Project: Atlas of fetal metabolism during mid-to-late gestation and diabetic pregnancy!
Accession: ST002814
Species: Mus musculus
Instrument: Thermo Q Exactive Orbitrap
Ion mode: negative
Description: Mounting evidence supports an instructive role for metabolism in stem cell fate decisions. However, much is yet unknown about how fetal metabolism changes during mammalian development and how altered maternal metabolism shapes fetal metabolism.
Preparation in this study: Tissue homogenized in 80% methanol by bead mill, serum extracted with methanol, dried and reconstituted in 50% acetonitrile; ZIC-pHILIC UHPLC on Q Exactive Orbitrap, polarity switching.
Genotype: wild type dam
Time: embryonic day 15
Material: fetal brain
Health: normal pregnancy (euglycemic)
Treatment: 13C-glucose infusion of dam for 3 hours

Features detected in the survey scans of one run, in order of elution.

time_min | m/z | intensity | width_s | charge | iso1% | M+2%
17.11 | 159.005 | 5.5e4 | 38 | - | - | -
17.11 | 392.783 | 5.0e4 | 21 | - | - | -
17.11 | 236.818 | 4.9e4 | 14 | - | - | -
17.11 | 202.900 | 4.7e4 | 24 | - | - | -
17.11 | 150.958 | 4.6e4 | 55 | - | - | -
17.11 | 696.622 | 4.3e4 | 52 | - | - | -
17.11 | 514.682 | 4.3e4 | 24 | - | - | -
17.11 | 97.964 | 4.2e4 | 28 | - | - | -
17.11 | 638.683 | 4.2e4 | 24 | - | - | -
17.11 | 74.972 | 4.0e4 | 21 | - | - | -
17.11 | 676.639 | 3.9e4 | 45 | - | - | -
17.11 | 718.604 | 3.9e4 | 45 | - | - | -
17.11 | 220.849 | 3.7e4 | 21 | - | - | -
17.11 | 158.910 | 3.3e4 | 17 | - | - | -
17.11 | 576.682 | 3.2e4 | 17 | 1 | 58 | -
17.11 | 160.921 | 3.2e4 | 31 | - | - | -
17.11 | 114.979 | 3.0e4 | 28 | - | - | -
17.11 | 179.928 | 3.0e4 | 17 | - | - | -
17.11 | 134.924 | 2.9e4 | 35 | - | - | -
17.11 | 622.709 | 2.9e4 | 52 | - | - | -
17.11 | 314.850 | 2.9e4 | 21 | - | - | -
17.11 | 182.909 | 2.8e4 | 24 | - | - | -
17.11 | 160.957 | 2.8e4 | 28 | - | - | -
17.11 | 497.741 | 2.8e4 | 31 | - | - | -
17.11 | 141.953 | 2.8e4 | 28 | - | - | -
17.11 | 150.946 | 2.7e4 | 24 | - | - | -
17.11 | 489.754 | 2.5e4 | 31 | - | - | -
17.11 | 95.974 | 2.4e4 | 17 | - | - | -
17.11 | 139.992 | 2.2e4 | 17 | - | - | -
17.11 | 198.943 | 2.1e4 | 14 | - | - | -
17.11 | 96.009 | 2.1e4 | 21 | - | - | -
17.11 | 190.891 | 1.7e4 | 69 | - | - | -
17.17 | 116.926 | 1.3e5 | 31 | - | - | -
17.17 | 72.962 | 5.9e4 | 21 | - | - | -
17.17 | 116.968 | 5.4e4 | 28 | - | - | -
17.17 | 72.970 | 5.2e4 | 24 | - | - | -
17.17 | 160.895 | 4.1e4 | 38 | - | - | -
17.17 | 72.952 | 4.0e4 | 21 | - | - | -
17.17 | 116.940 | 3.9e4 | 31 | - | - | -
17.17 | 238.884 | 3.0e4 | 17 | - | - | -
17.17 | 620.646 | 2.8e4 | 42 | - | - | -
17.17 | 160.963 | 2.6e4 | 35 | - | - | -
17.17 | 780.604 | 2.4e4 | 28 | - | - | -
17.17 | 240.862 | 2.1e4 | 14 | - | - | -
17.17 | 144.953 | 2.1e4 | 35 | - | - | -
17.22 | 116.992 | 2.2e5 | 31 | - | - | -
17.22 | 698.620 | 2.7e4 | 45 | - | - | -
17.22 | 662.667 | 2.1e4 | 28 | - | - | -
17.22 | 670.655 | 1.9e4 | 28 | - | - | -
17.29 | 580.692 | 9.0e4 | 45 | - | - | -
17.29 | 183.028 | 8.5e4 | 82 | - | - | -
17.29 | 508.732 | 3.5e4 | 42 | - | - | -
17.29 | 664.674 | 2.9e4 | 24 | - | - | -
17.29 | 95.004 | 1.6e4 | 45 | - | - | -
17.34 | 526.762 | 1.6e4 | 24 | - | - | -
17.40 | 586.700 | 2.3e4 | 21 | - | - | -
17.40 | 548.744 | 2.1e4 | 14 | - | - | -
17.40 | 686.655 | 1.9e4 | 31 | - | - | -
17.40 | 858.512 | 1.6e4 | 28 | - | - | -
17.46 | 182.943 | 1.5e4 | 56 | - | - | -
17.46 | 724.611 | 1.5e4 | 38 | - | - | -
17.52 | 184.951 | 2.4e4 | 55 | - | - | -
17.52 | 125.958 | 1.7e4 | 49 | - | - | -
17.57 | 91.030 | 1.7e4 | 313 | - | - | -
17.57 | 518.734 | 1.5e4 | 38 | - | - | -
17.57 | 730.610 | 1.2e4 | 20 | - | - | -
17.63 | 340.813 | 1.2e4 | 17 | - | - | -
17.69 | 182.987 | 5.8e4 | 35 | - | - | -
17.69 | 370.804 | 2.3e4 | 31 | - | - | -
17.69 | 522.725 | 1.5e4 | 35 | - | - | -
17.69 | 94.968 | 1.3e4 | 38 | - | - | -
17.75 | 396.795 | 1.9e4 | 52 | - | - | -
17.75 | 117.953 | 1.8e4 | 49 | - | - | -
17.75 | 182.948 | 1.7e4 | 31 | - | - | -
17.75 | 276.895 | 1.7e4 | 38 | - | - | -
17.75 | 161.943 | 1.6e4 | 24 | - | - | -
17.80 | 182.899 | 6.9e4 | 83 | - | - | -
17.80 | 182.935 | 6.4e4 | 56 | - | - | -
17.80 | 160.971 | 2.0e4 | 21 | - | - | -
17.80 | 514.709 | 1.5e4 | 24 | - | - | -
17.80 | 515.734 | 1.3e4 | 28 | - | - | -
17.80 | 506.750 | 1.1e4 | 17 | - | - | -
17.86 | 340.829 | 3.1e4 | 34 | - | - | -
17.86 | 336.808 | 2.8e4 | 38 | - | - | -
17.86 | 294.851 | 2.1e4 | 31 | - | - | -
17.86 | 470.760 | 1.8e4 | 38 | - | - | -
17.86 | 270.848 | 1.5e4 | 31 | - | - | -
17.86 | 454.787 | 1.5e4 | 24 | - | - | -
17.86 | 354.818 | 1.3e4 | 21 | - | - | -
17.86 | 365.966 | 1.3e4 | 28 | - | - | -
17.86 | 508.715 | 1.3e4 | 28 | - | - | -
17.86 | 403.922 | 1.2e4 | 28 | - | - | -
17.92 | 254.862 | 6.5e4 | 38 | - | - | -
17.92 | 182.955 | 6.2e4 | 176 | - | - | -
17.92 | 298.876 | 3.2e4 | 42 | - | - | -
17.92 | 376.799 | 2.9e4 | 28 | - | - | -
17.92 | 380.821 | 2.2e4 | 38 | - | - | -
17.92 | 184.952 | 2.0e4 | 49 | - | - | -
17.92 | 103.998 | 1.8e4 | 336 | - | - | -
17.92 | 272.837 | 1.8e4 | 31 | - | - | -
